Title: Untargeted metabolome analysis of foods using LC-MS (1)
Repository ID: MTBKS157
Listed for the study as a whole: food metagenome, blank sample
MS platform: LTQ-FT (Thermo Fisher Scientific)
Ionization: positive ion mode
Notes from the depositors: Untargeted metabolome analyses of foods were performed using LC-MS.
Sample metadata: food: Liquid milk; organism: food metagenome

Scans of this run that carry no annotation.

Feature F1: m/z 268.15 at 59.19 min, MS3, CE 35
m/z 212.0447 | ab 1.00
m/z 252.1815 | ab 0.05

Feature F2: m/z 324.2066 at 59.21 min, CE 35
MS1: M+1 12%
m/z 212.1395 | ab 0.03
m/z 268.1327 | ab 1.00

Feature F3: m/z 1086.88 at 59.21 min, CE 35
m/z 824.9944 | ab 0.17
m/z 834.0605 | ab 0.94
m/z 1049.7977 | ab 1.00

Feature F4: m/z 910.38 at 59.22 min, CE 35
m/z 566.4099 | ab 0.62
m/z 684.4023 | ab 0.04
m/z 685.7305 | ab 0.11
m/z 731.6369 | ab 0.06
m/z 747.7236 | ab 0.15
m/z 786.7621 | ab 0.15
m/z 814.3241 | ab 0.07
m/z 862.3177 | ab 0.09
m/z 876.9792 | ab 0.13
m/z 880.7411 | ab 0.06
m/z 885.6374 | ab 1.00
m/z 888.3145 | ab 0.76
m/z 889.2316 | ab 0.73

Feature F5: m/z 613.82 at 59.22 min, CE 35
m/z 242.2900 | ab 0.14
m/z 397.2505 | ab 1.00
m/z 466.3381 | ab 0.35
m/z 493.4389 | ab 0.21
m/z 497.6050 | ab 0.09
m/z 500.2001 | ab 0.10
m/z 550.9523 | ab 0.07
m/z 568.3923 | ab 0.25
m/z 577.2602 | ab 0.29
m/z 591.6442 | ab 0.14
m/z 595.5255 | ab 0.20

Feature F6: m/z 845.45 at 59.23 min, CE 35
m/z 316.3520 | ab 0.21
m/z 687.5713 | ab 0.40
m/z 724.4429 | ab 0.29
m/z 779.9694 | ab 1.00

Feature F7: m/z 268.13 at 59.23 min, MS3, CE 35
m/z 212.0618 | ab 1.00
m/z 252.2218 | ab 0.06

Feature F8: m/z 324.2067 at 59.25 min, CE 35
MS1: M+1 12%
m/z 212.0600 | ab 0.02
m/z 268.1595 | ab 1.00

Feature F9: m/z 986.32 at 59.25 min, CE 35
m/z 682.6624 | ab 0.59
m/z 685.8033 | ab 0.11
m/z 743.3730 | ab 0.05
m/z 786.4761 | ab 0.22
m/z 792.0514 | ab 0.66
m/z 813.8735 | ab 0.17
m/z 823.2473 | ab 0.28
m/z 863.2914 | ab 0.48
m/z 881.1978 | ab 0.31
m/z 899.6938 | ab 0.33
m/z 928.7594 | ab 0.11
m/z 960.3887 | ab 0.06
m/z 966.8279 | ab 0.67
m/z 969.5562 | ab 1.00
m/z 971.7759 | ab 0.27

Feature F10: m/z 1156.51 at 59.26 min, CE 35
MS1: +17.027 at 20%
m/z 618.4294 | ab 0.30
m/z 665.2911 | ab 0.14
m/z 794.2786 | ab 0.74
m/z 1035.3036 | ab 0.45
m/z 1100.2833 | ab 0.78
m/z 1101.9563 | ab 0.90
m/z 1120.5591 | ab 1.00
m/z 1121.6011 | ab 0.46

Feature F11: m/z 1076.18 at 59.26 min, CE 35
m/z 441.2458 | ab 0.14
m/z 576.7126 | ab 0.16
m/z 670.8298 | ab 0.10
m/z 682.4135 | ab 0.21
m/z 716.6476 | ab 0.17
m/z 728.5099 | ab 0.10
m/z 731.6045 | ab 0.23
m/z 743.6488 | ab 0.09
m/z 754.2531 | ab 1.00
m/z 792.2327 | ab 0.34
m/z 826.1895 | ab 0.23
m/z 857.5989 | ab 0.21
m/z 863.6660 | ab 0.27
m/z 864.5731 | ab 0.18
m/z 872.6241 | ab 0.27
m/z 896.0601 | ab 0.20
m/z 897.2699 | ab 0.13
m/z 898.9979 | ab 0.17
m/z 964.1031 | ab 0.14
m/z 987.7466 | ab 0.10
m/z 1009.7917 | ab 0.61
m/z 1012.5934 | ab 0.10
m/z 1017.8727 | ab 0.14
m/z 1037.0503 | ab 0.28
m/z 1041.3892 | ab 0.08
m/z 1053.1992 | ab 0.87
m/z 1055.8386 | ab 0.24
m/z 1065.4275 | ab 0.08

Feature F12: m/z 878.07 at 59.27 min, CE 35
m/z 369.1442 | ab 0.19
m/z 514.5518 | ab 0.06
m/z 644.2273 | ab 0.06
m/z 681.9151 | ab 0.57
m/z 737.1408 | ab 0.07
m/z 758.7369 | ab 0.36
m/z 789.4975 | ab 1.00
m/z 824.0807 | ab 0.58
m/z 842.0286 | ab 0.82
m/z 860.2701 | ab 0.70
